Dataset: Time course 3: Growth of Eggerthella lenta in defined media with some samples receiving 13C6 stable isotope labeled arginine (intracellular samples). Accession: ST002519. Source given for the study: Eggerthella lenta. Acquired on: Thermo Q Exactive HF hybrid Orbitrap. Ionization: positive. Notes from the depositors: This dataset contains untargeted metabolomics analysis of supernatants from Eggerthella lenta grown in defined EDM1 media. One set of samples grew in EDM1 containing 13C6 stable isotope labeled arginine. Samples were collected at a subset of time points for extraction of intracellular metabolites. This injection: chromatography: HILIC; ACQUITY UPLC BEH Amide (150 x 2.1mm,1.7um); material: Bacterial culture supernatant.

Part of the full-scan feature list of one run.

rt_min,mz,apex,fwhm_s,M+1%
1.75,214.1191,1.5e5,18,-
1.75,183.0011,9.0e4,7,-
1.75,99.0137,8.9e4,4,-
1.75,233.1219,6.0e4,17,-
1.75,213.9746,5.4e4,5,-
1.75,100.0393,5.3e4,5,-
1.75,141.9445,5.0e4,4,-
1.75,218.0911,4.5e4,3,-
1.76,141.9694,8.5e4,21,-
1.76,437.1638,2.9e4,5,-
1.77,217.0979,9.0e4,14,-
1.77,128.1071,8.7e4,33,-
1.77,183.0324,7.0e4,5,-
1.77,143.1263,4.9e4,3,-
1.78,198.1769,2.9e5,7,-
1.78,214.0548,9.1e4,2,-
1.78,140.9668,7.8e4,7,-
1.78,197.1684,7.3e4,14,-
1.78,170.1737,4.4e4,5,-
1.78,117.0741,3.9e4,15,-
1.78,314.0145,3.9e4,3,-
1.79,196.1592,2.2e5,25,-
1.79,144.9757,1.3e5,18,-
1.79,141.9283,1.0e5,6,-
1.80,74.0942,2.9e5,13,-
1.80,333.3194,3.7e4,4,-
1.81,183.9846,1.7e5,3,-
1.81,304.8919,1.0e5,20,-
1.81,115.0948,7.4e4,52,-
1.81,201.9763,6.6e4,11,-
1.81,219.0482,6.3e4,4,-
1.81,156.1498,6.1e4,43,-
1.81,355.8768,6.1e4,47,-
1.81,130.0501,4.6e4,6,-
1.81,187.1519,3.7e4,7,-
1.82,214.0671,2.2e5,5,-
1.82,141.1024,5.9e4,42,-
1.82,208.1699,5.8e4,13,-
1.82,198.1600,3.7e4,12,-
1.83,183.1496,3.1e5,69,-
1.83,344.2281,2.1e5,3,-
1.83,245.2668,1.1e5,15,-
1.83,99.0136,1.1e5,6,-
1.83,184.5399,7.1e4,17,-
1.83,112.0951,5.3e4,19,-
1.83,114.9353,4.8e4,9,-
1.83,100.0394,4.6e4,6,-
1.83,98.0137,4.6e4,10,-
1.83,128.9631,4.4e4,5,-
1.83,89.0791,3.7e4,4,-
1.83,99.0554,6.1e4,11,-
1.83,182.9418,5.7e4,9,-
1.83,226.1921,5.0e4,8,-
1.83,237.1961,4.8e4,15,-
1.83,119.0714,4.2e4,63,-
1.84,109.0225,5.3e4,11,-
1.86,118.0684,4.5e4,6,-
1.86,390.7976,4.3e4,5,-
1.86,410.8030,4.1e4,3,-
1.86,198.1338,3.9e4,6,-
1.86,388.2546,6.9e4,6,-
1.86,196.2218,5.7e4,4,-
1.86,144.9928,5.4e4,12,-
1.86,281.2699,4.1e4,3,-
1.87,74.1088,8.0e4,7,-
1.87,143.1263,4.1e4,14,-
1.87,137.9985,4.1e4,6,-
1.87,505.7501,4.1e4,11,-
1.88,214.0356,1.7e5,12,-
1.88,196.1835,9.5e4,21,-
1.88,182.9695,9.1e4,8,-
1.88,125.0905,5.6e4,35,-
1.88,206.0669,3.7e4,5,-
1.88,200.1848,3.4e4,5,-
1.89,217.0979,6.8e4,11,-
1.89,140.9668,5.6e4,5,-
1.89,123.0999,5.5e4,7,-
1.90,145.1053,3.5e4,5,-
1.91,183.9622,4.1e4,13,-
1.92,99.0136,8.2e4,6,-
1.92,214.1297,7.4e4,7,-
1.92,88.9684,3.8e4,3,-
1.93,100.9321,3.0e5,33,-
1.93,214.0637,1.3e5,13,-
1.93,176.1438,5.4e4,41,-
1.93,139.9924,4.1e4,5,-
1.94,432.2810,5.8e4,4,-
1.94,438.3790,4.3e4,8,-
1.94,130.0501,4.0e4,18,-
1.94,198.2362,3.6e4,3,-
1.95,140.9667,6.6e4,10,-
1.95,154.1341,6.2e4,14,-
1.95,228.2323,5.5e4,28,-
1.95,241.2281,4.5e4,10,-
1.95,170.1542,4.2e4,23,-
1.95,230.2477,1.4e5,3,-
1.95,221.9939,7.0e4,7,-
1.95,74.0856,6.6e4,10,-
1.95,114.1108,6.1e4,12,-
1.95,97.9726,5.2e4,8,-
1.95,141.9994,4.0e4,9,-
1.95,151.1313,4.0e4,4,-
1.95,540.7246,3.6e4,4,-
1.95,187.1519,3.4e4,8,-
1.95,409.8206,3.2e4,5,-
1.95,121.0649,3.0e4,4,-
1.97,214.1461,3.1e5,15,-
1.97,180.1499,1.3e5,42,-
1.97,196.2197,8.0e4,37,-
1.97,316.7972,4.2e4,13,-
1.97,266.2593,4.1e4,4,-
1.97,196.1219,4.1e4,7,-
1.97,110.0602,3.9e4,12,-
1.97,127.9754,3.8e4,4,-
1.98,144.9769,1.1e5,7,-
1.98,99.0137,9.8e4,6,-
1.98,356.0446,4.0e4,7,-
1.98,314.0144,3.9e4,4,-
1.98,154.1592,3.7e4,8,-
1.98,394.3530,3.5e4,5,-
1.99,168.9199,4.7e4,11,-
2.00,437.1786,3.8e4,5,-
2.01,198.1959,8.2e4,5,-
2.01,183.1689,4.7e4,20,-
2.01,135.1143,4.3e4,10,-
2.02,196.1560,9.3e4,4,-
2.02,198.1600,6.2e4,6,-
2.02,80.0496,3.4e4,6,-
2.03,236.2126,8.2e4,8,-
2.03,77.9988,5.4e4,9,-
2.03,88.0951,4.8e4,26,-
2.03,100.0393,4.0e4,5,-
2.04,70.9419,6.2e4,30,-
2.04,97.9652,5.4e4,2,-
2.04,302.9166,3.1e4,4,-
2.05,198.1769,2.8e5,13,-
2.05,111.0203,2.5e5,14,-
2.05,213.2129,1.3e5,14,-
2.05,204.1494,8.2e4,28,-
2.05,230.2477,5.9e4,9,-
2.05,190.1230,5.9e4,38,-
2.05,509.7209,5.3e4,5,-
2.05,247.2169,4.3e4,6,-
2.05,97.9325,3.7e4,5,-
2.05,73.0890,3.6e4,6,-
2.05,320.8843,3.1e4,3,-
2.06,305.2883,1.5e5,17,-
2.06,276.8972,1.0e5,8,-
2.06,214.0596,8.0e4,15,-
2.06,119.9753,4.0e4,13,-
2.06,145.9894,3.7e4,6,-
2.07,258.8861,9.3e4,12,-
2.07,214.1224,7.6e4,2,-
2.07,197.9800,7.4e4,9,-
2.07,309.8952,6.1e4,4,-
2.07,301.9134,5.8e4,8,-
2.08,196.1805,2.6e5,46,-
2.08,183.9847,1.8e5,4,-
2.08,117.0741,5.5e4,12,-
2.08,227.1754,4.6e4,3,-
2.08,248.8627,4.6e4,6,-
2.08,184.1527,4.5e4,35,-
2.08,182.0221,4.3e4,18,-
2.08,161.9735,4.1e4,10,-
2.08,146.0966,4.0e4,8,-
2.09,237.2326,6.0e4,7,-
2.09,203.9708,4.7e4,9,-
2.09,145.1054,3.7e4,9,-
2.10,158.9489,3.2e5,8,-
2.10,274.2743,1.7e5,23,-
2.10,176.9597,1.1e5,8,-
2.10,214.9778,1.0e5,2,-
2.10,297.9175,5.2e4,11,-
2.10,159.0267,4.4e4,16,-
2.10,218.0912,4.0e4,5,-
2.11,214.1157,1.4e5,10,-
2.11,155.1180,1.4e5,78,-
2.11,404.8165,8.9e4,11,-
2.11,99.0137,8.3e4,6,-
2.11,214.1301,6.8e4,26,-
2.11,128.9631,4.2e4,9,-
2.11,214.2111,4.1e4,7,-
2.11,114.9352,3.9e4,16,-
2.11,178.0353,3.5e4,15,-
2.12,214.1497,2.5e5,8,17
2.12,302.2693,1.1e5,4,-
2.12,197.1682,8.2e4,11,-
2.12,363.7899,5.5e4,17,-
2.12,214.0536,5.4e4,4,-
2.12,80.0496,4.0e4,4,-
2.12,110.0602,3.9e4,9,-
2.12,462.1472,3.5e4,15,-
2.13,141.9527,2.5e5,13,-
2.13,144.9761,1.2e5,15,-
2.13,196.1559,1.0e5,6,-
2.13,140.9668,6.4e4,10,-
2.13,110.5218,5.4e4,21,-
2.13,438.3791,5.1e4,3,-
2.13,432.8235,3.3e4,5,-
2.13,200.1849,3.3e4,5,-
